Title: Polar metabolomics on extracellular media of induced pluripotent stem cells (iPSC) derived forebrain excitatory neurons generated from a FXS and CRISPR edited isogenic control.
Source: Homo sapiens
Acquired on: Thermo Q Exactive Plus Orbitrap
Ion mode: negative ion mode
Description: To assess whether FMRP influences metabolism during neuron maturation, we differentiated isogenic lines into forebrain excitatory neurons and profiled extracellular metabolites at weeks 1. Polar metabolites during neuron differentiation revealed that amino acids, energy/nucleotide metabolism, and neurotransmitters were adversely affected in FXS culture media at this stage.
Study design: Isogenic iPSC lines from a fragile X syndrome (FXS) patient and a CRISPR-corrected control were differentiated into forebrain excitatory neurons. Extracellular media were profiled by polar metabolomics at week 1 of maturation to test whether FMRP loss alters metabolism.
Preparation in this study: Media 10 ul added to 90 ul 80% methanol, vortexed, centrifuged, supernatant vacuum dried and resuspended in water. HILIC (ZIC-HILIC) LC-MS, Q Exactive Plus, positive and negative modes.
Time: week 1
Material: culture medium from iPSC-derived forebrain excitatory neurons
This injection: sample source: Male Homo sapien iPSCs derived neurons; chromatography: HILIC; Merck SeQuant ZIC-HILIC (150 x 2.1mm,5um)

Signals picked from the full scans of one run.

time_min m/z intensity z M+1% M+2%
7.45 224.013 4.2e4 - - -
7.45 258.982 4.0e4 - - -
7.46 260.980 4.0e4 - - -
7.48 252.884 5.4e4 - - -
7.48 216.036 4.6e4 - - -
7.48 252.838 3.5e4 - - -
7.50 169.833 1.1e5 - - -
7.50 209.787 9.1e4 - - -
7.50 211.784 4.5e4 - - -
7.50 258.837 3.7e4 - - -
7.50 132.899 3.1e4 - - -
7.53 212.883 1.0e5 - - -
7.53 254.882 6.0e4 - - -
7.53 208.789 5.6e4 - - -
7.53 207.789 5.1e4 - - -
7.53 201.802 4.8e4 - - -
7.53 206.792 4.4e4 - - -
7.53 205.092 3.5e4 - - -
7.53 256.836 3.0e4 - - -
7.53 417.180 7.8e4 1 19 29
7.53 329.153 5.0e4 1 9 -
7.55 295.097 2.6e5 1 15 -
7.55 160.841 2.5e5 - - -
7.55 122.071 1.3e5 - - -
7.55 140.045 1.2e5 - - -
7.55 117.020 1.0e5 - - -
7.55 137.046 8.9e4 - - -
7.55 203.057 8.7e4 - - -
7.55 177.041 7.2e4 - - -
7.55 118.004 6.7e4 - - -
7.55 314.086 6.6e4 - - -
7.55 171.831 5.9e4 - - -
7.55 84.019 5.6e4 - - -
7.55 215.093 5.2e4 - - -
7.55 124.039 5.0e4 - - -
7.55 72.992 4.9e4 - - -
7.55 119.043 4.1e4 - - -
7.55 271.095 3.9e4 - - -
7.55 95.060 3.1e4 - - -
7.55 289.070 5.0e4 - - -
7.57 328.169 2.4e5 1 23 32
7.57 136.891 1.7e5 - - -
7.57 251.107 1.5e5 1 7 -
7.57 200.057 9.7e4 - - -
7.57 260.998 7.9e4 - - -
7.57 211.931 7.6e4 - - -
7.57 262.996 6.8e4 - - -
7.57 275.935 6.1e4 - - -
7.57 239.003 6.0e4 - - -
7.57 136.039 4.3e4 - - -
7.57 110.975 4.3e4 - - -
7.57 253.121 4.1e4 - - -
7.57 182.824 3.9e4 - - -
7.57 335.902 3.7e4 - - -
7.57 243.065 3.2e4 - - -
7.57 353.056 3.0e4 - - -
7.58 295.050 2.9e4 - - -
7.60 136.876 2.4e5 - - -
7.60 138.874 2.3e5 - - -
7.60 157.907 2.2e5 - - -
7.60 209.934 1.9e5 - - -
7.60 134.864 1.7e5 - - -
7.60 287.912 1.4e5 - - -
7.60 332.916 1.3e5 - - -
7.60 311.912 9.6e4 - - -
7.60 140.871 8.7e4 - - -
7.60 201.088 7.9e4 - - -
7.60 159.905 5.9e4 - - -
7.60 234.930 4.9e4 - - -
7.60 197.083 4.6e4 - - -
7.60 258.921 2.6e5 - - -
7.60 336.899 1.2e5 1 30 11
7.60 331.919 8.2e4 - - -
7.60 329.923 7.5e4 - - -
7.60 259.921 5.3e4 - - -
7.60 277.932 3.5e4 - - -
7.62 169.097 2.5e5 - - -
7.62 230.103 2.3e5 1 13 -
7.62 233.924 1.6e5 - - -
7.62 175.024 1.4e5 - - -
7.62 117.018 1.4e5 - - -
7.62 188.092 1.4e5 - - -
7.62 274.094 1.0e5 1 9 -
7.62 145.061 9.2e4 - - -
7.62 268.902 9.1e4 - - -
7.62 200.806 8.2e4 - - -
7.62 257.925 7.1e4 - - -
7.62 350.050 6.6e4 - - -
7.62 248.114 6.5e4 - - -
7.62 144.865 6.3e4 - - -
7.62 220.083 5.4e4 - - -
7.62 153.030 4.8e4 - - -
7.62 146.863 4.7e4 - - -
7.62 227.069 4.5e4 - - -
7.62 261.982 3.8e4 - - -
7.62 259.985 3.8e4 - - -
7.62 234.100 3.8e4 - - -
7.62 231.088 3.8e4 - - -
7.62 214.048 3.7e4 - - -
7.62 221.067 3.5e4 - - -
7.62 226.084 3.4e4 - - -
7.62 250.085 3.3e4 - - -
7.62 238.085 3.3e4 - - -
7.62 290.906 3.2e4 - - -
7.62 244.120 3.0e4 - - -
7.62 266.081 3.0e4 - - -
7.62 252.089 2.9e4 - - -
7.65 276.932 2.2e5 - - -
7.65 154.946 1.1e5 - - -
7.65 112.922 9.3e4 - - -
7.65 238.072 7.2e4 - - -
7.65 177.859 6.8e4 - - -
7.65 174.828 5.8e4 - - -
7.65 204.825 5.6e4 - - -
7.65 307.984 4.5e4 - - -
7.65 182.861 4.2e4 - - -
7.65 162.055 4.1e4 - - -
7.65 378.089 3.6e4 - - -
7.65 340.104 3.0e4 - - -
7.65 370.869 9.0e4 1 25 21
7.65 266.804 7.2e4 - - -
7.65 289.909 5.2e4 - - -
7.65 288.877 4.8e4 - - -
7.65 442.867 3.2e4 1 23 44
7.67 96.921 2.3e5 - - -
7.67 310.902 1.8e5 1 18 13
7.67 346.891 1.7e5 1 13 50
7.67 364.889 1.5e5 1 24 57
7.67 292.892 1.1e5 - - -
7.67 152.883 1.1e5 - - -
7.67 252.942 8.2e4 - - -
7.67 135.944 7.1e4 - - -
7.67 170.828 6.2e4 - - -
7.67 210.842 6.0e4 - - -
7.67 78.958 5.7e4 - - -
7.67 346.879 5.0e4 1 14 69
7.67 260.918 3.7e4 - - -
7.67 309.980 3.7e4 - - -
7.67 377.086 2.5e5 - - -
7.67 406.903 9.1e4 - - -
7.67 264.781 4.9e4 - - -
7.67 315.905 3.1e4 - - -
7.69 284.049 2.4e5 - - -
7.69 148.863 2.0e5 - - -
7.69 158.081 1.9e5 - - -
7.69 117.020 1.3e5 - - -
7.69 268.801 1.3e5 - - -
7.69 110.925 1.2e5 - - -
7.69 363.023 1.2e5 - - -
7.69 138.030 1.1e5 - - -
7.69 150.886 1.0e5 - - -
7.69 192.066 9.9e4 - - -
7.69 151.061 9.2e4 - - -
7.69 262.784 8.2e4 - - -
7.69 286.880 8.2e4 - - -
7.69 174.860 8.0e4 - - -
7.69 104.024 7.9e4 - - -
7.69 379.083 7.8e4 - - -
7.69 197.957 7.7e4 - - -
7.69 270.798 7.5e4 - - -
7.69 178.858 7.3e4 - - -
7.69 107.037 7.1e4 - - -
7.69 197.083 6.1e4 - - -
7.69 94.040 5.8e4 - - -
7.69 217.058 5.6e4 - - -
7.69 286.046 5.0e4 1 30 -
7.69 374.027 4.9e4 - - -
7.69 191.019 4.8e4 - - -
7.69 208.845 4.6e4 - - -
7.69 132.039 4.4e4 - - -
7.69 272.795 4.1e4 - - -
7.69 164.065 4.1e4 - - -
7.69 231.100 3.9e4 - - -
7.69 260.787 3.6e4 - - -
7.69 293.891 3.4e4 - - -
7.69 430.836 3.3e4 - - -
7.69 190.892 3.3e4 - - -
7.69 248.079 3.3e4 - - -
7.69 265.018 3.1e4 - - -
7.69 389.020 3.1e4 - - -
7.69 396.865 3.1e4 - - -
7.69 306.120 3.0e4 - - -
7.69 245.115 3.0e4 - - -
7.69 384.078 3.0e4 - - -
7.69 304.016 2.8e4 - - -
7.72 152.871 2.5e5 - - -
7.72 180.859 1.1e5 - - -
7.72 338.050 1.1e5 1 20 49
7.72 234.921 9.9e4 - - -
7.72 218.067 8.8e4 - - -
7.72 198.808 7.5e4 - - -
7.72 126.902 6.2e4 - - -
7.72 135.894 6.1e4 - - -
7.72 102.018 5.7e4 - - -
7.72 176.858 5.1e4 - - -
7.72 362.027 4.7e4 - - -
7.72 316.081 4.0e4 - - -
7.72 270.899 3.9e4 - - -
7.72 267.035 3.9e4 - - -
7.72 236.077 2.1e5 1 10 -
7.72 250.093 1.5e5 - - -
7.74 129.018 1.8e5 - - -
7.74 172.829 1.6e5 - - -
7.74 236.114 1.4e5 1 8 -
7.74 116.034 1.3e5 - - -
7.74 211.973 1.3e5 - - -
7.74 213.971 1.1e5 - - -
7.74 206.072 9.2e4 - - -
7.74 136.862 8.9e4 - - -
7.74 179.859 6.8e4 - - -
7.74 245.043 5.2e4 - - -
7.74 112.998 4.8e4 - - -
7.74 98.060 4.7e4 - - -
7.74 254.939 2.9e4 - - -
7.77 162.838 2.5e5 - - -
7.77 154.868 1.8e5 - - -
7.77 168.835 1.8e5 - - -
7.77 345.080 6.7e4 1 12 -
7.77 88.003 4.7e4 - - -
7.77 137.023 3.6e4 - - -
7.77 129.038 3.5e4 - - -
7.79 338.063 1.9e5 1 11 34
7.79 169.834 8.9e4 - - -
7.79 144.066 8.9e4 - - -
7.79 319.007 6.3e4 - - -
7.79 396.021 5.4e4 - - -
7.79 398.018 4.4e4 - - -
7.79 227.951 4.2e4 - - -
7.79 247.920 4.0e4 - - -
7.79 245.924 3.4e4 - - -
7.79 229.948 3.1e4 - - -
7.82 199.804 1.9e5 - - -
7.82 172.035 9.8e4 - - -
7.82 371.137 7.2e4 - - -
7.82 201.801 5.3e4 - - -
7.82 151.039 4.5e4 - - -
7.82 117.055 3.2e4 - - -
7.82 167.107 3.1e4 - - -
7.84 248.919 1.3e5 - - -
7.84 369.121 2.1e5 1 16 -
7.84 295.056 8.8e4 1 12 48
7.84 368.125 6.6e4 - - -
7.86 152.046 1.7e5 - - -
7.86 246.922 1.6e5 - - -
7.86 117.019 1.2e5 - - -
7.86 94.003 1.1e5 - - -
7.86 176.082 8.8e4 - - -
7.86 172.070 6.3e4 - - -
7.86 311.033 5.7e4 - - -
7.86 220.084 5.2e4 - - -
7.86 119.946 4.9e4 - - -
7.86 168.041 4.4e4 - - -
7.86 119.043 4.0e4 - - -
7.86 94.037 4.0e4 - - -
7.86 141.030 4.0e4 - - -
7.86 235.965 3.0e4 - - -
7.87 329.006 5.0e4 - - -
7.87 331.002 3.3e4 - - -
7.89 293.010 6.7e4 - - -
7.89 165.074 5.6e4 - - -
7.89 308.116 5.0e4 - - -
7.89 147.055 4.5e4 - - -
7.89 281.061 4.1e4 - - -
7.89 319.047 3.5e4 - - -
7.89 436.096 3.4e4 1 21 42
7.89 452.073 3.3e4 - - -
7.89 164.065 3.3e4 - - -
7.89 255.913 2.9e4 - - -
7.91 178.006 1.7e5 - - -
7.91 301.134 5.8e4 - - -
7.91 253.915 4.8e4 - - -
7.91 207.088 3.6e4 - - -
7.91 251.918 3.5e4 - - -
7.91 134.054 2.8e4 - - -
7.92 421.145 5.3e4 1 20 -
7.94 118.045 2.6e5 - - -
7.94 225.089 1.8e5 - - -
7.94 158.046 1.8e5 - - -
7.94 196.062 1.4e5 - - -
7.94 394.115 1.3e5 - - -
7.94 155.035 1.2e5 - - -
7.94 158.071 1.1e5 - - -
7.94 147.030 1.1e5 - - -
7.94 159.030 1.1e5 - - -
7.94 164.082 1.1e5 - - -
7.94 199.073 1.0e5 - - -
7.94 135.029 1.0e5 - - -
7.94 135.066 1.0e5 - - -
7.94 169.051 1.0e5 - - -
7.94 151.062 9.4e4 - - -
7.94 203.057 7.9e4 - - -
7.94 94.040 7.2e4 - - -
7.94 317.050 7.1e4 - - -
7.94 149.035 7.0e4 - - -
7.94 217.072 6.7e4 - - -
7.94 197.083 6.7e4 - - -
7.94 117.045 5.8e4 - - -
7.94 115.029 5.6e4 - - -
7.94 149.054 5.2e4 - - -
7.94 230.068 5.0e4 - - -
7.94 219.088 5.0e4 - - -
7.94 187.098 4.8e4 - - -
7.94 249.089 4.6e4 - - -
7.94 221.104 4.6e4 - - -
7.94 231.100 4.3e4 - - -
7.94 261.067 4.3e4 - - -
7.94 263.105 4.2e4 - - -
7.94 122.054 4.2e4 - - -
7.94 221.067 4.2e4 - - -
7.94 285.111 4.1e4 - - -
7.94 280.097 3.9e4 - - -
7.94 258.100 3.9e4 - - -
7.94 181.051 3.9e4 - - -
7.94 290.116 3.4e4 - - -
7.94 265.085 3.4e4 - - -
7.94 279.100 3.2e4 - - -
7.94 225.078 3.0e4 - - -
7.94 256.095 2.9e4 - - -
7.94 330.004 4.8e4 - - -
7.96 185.046 8.2e4 - - -
7.96 110.043 7.0e4 - - -
7.96 193.065 6.8e4 - - -
7.96 137.046 6.5e4 - - -
7.96 215.093 5.6e4 - - -
7.96 144.045 5.4e4 - - -
7.96 98.035 5.3e4 - - -
7.96 414.082 4.8e4 - - -
7.96 553.129 4.7e4 1 27 -
7.96 76.003 4.6e4 - - -
7.96 108.032 4.4e4 - - -
7.96 295.024 3.9e4 - - -
7.96 268.095 3.9e4 - - -
7.96 153.030 3.8e4 - - -
7.96 96.044 3.7e4 - - -
7.96 197.057 3.5e4 - - -
7.96 126.019 3.3e4 - - -
7.96 283.096 3.0e4 - - -
7.96 293.029 1.2e5 - - -
7.98 400.131 1.8e5 1 23 -
7.98 378.137 1.7e5 1 24 14
7.98 281.073 1.3e5 - - -
7.98 275.056 1.0e5 1 5 -
7.98 238.128 8.8e4 - - -
7.98 329.139 8.1e4 1 9 -
7.98 519.178 8.0e4 1 33 13
7.98 140.071 6.8e4 - - -
7.98 103.998 6.5e4 - - -
7.98 245.095 6.4e4 - - -
7.98 535.156 6.1e4 - - -
7.98 174.008 6.0e4 - - -
7.98 541.174 4.7e4 - - -
7.98 162.055 4.6e4 - - -
7.98 416.096 4.2e4 - - -
7.98 103.039 4.2e4 - - -
7.98 413.085 3.2e4 - - -
7.98 260.080 3.0e4 - - -
7.99 295.096 1.6e5 1 22 -
7.99 412.088 1.1e5 - - -
8.01 305.104 1.3e5 - - -
8.01 460.168 1.0e5 1 14 -
8.01 292.017 8.5e4 - - -
8.01 158.030 7.1e4 - - -
8.01 267.066 6.1e4 - - -
8.01 340.071 5.3e4 - - -
8.01 146.965 5.2e4 - - -
8.01 265.148 4.8e4 - - -
8.01 291.092 3.9e4 - - -
8.01 400.119 3.6e4 - - -
8.01 175.024 3.4e4 - - -
8.01 275.065 2.9e4 - - -
8.03 260.095 2.2e5 1 12 12
8.03 119.047 1.7e5 - - -
8.03 158.043 1.6e5 - - -
8.03 122.063 1.4e5 - - -
8.03 422.114 6.1e4 - - -
8.03 211.097 5.2e4 - - -
8.03 211.083 4.6e4 - - -
8.03 142.086 3.3e4 - - -
8.05 207.080 1.8e5 - - -
8.05 307.095 3.4e4 - - -
8.08 118.091 8.4e4 - - -
8.08 220.101 3.7e4 - - -
8.08 298.128 3.0e4 - - -
8.08 271.091 1.1e5 1 10 -
8.10 239.040 1.8e5 - - -
8.10 119.060 1.3e5 - - -
8.10 329.040 1.0e5 - - -
8.10 200.053 1.0e5 - - -
8.10 212.053 7.8e4 - - -
8.10 151.062 7.6e4 - - -
8.10 170.046 7.3e4 - - -
8.10 317.085 6.8e4 - - -
8.10 196.072 5.4e4 - - -
8.10 117.045 4.9e4 - - -
8.10 185.154 4.2e4 - - -
8.10 331.036 4.0e4 - - -
8.10 330.038 3.1e4 - - -
8.13 176.056 2.1e5 - - -
8.13 117.020 1.4e5 - - -
8.13 120.019 1.2e5 - - -
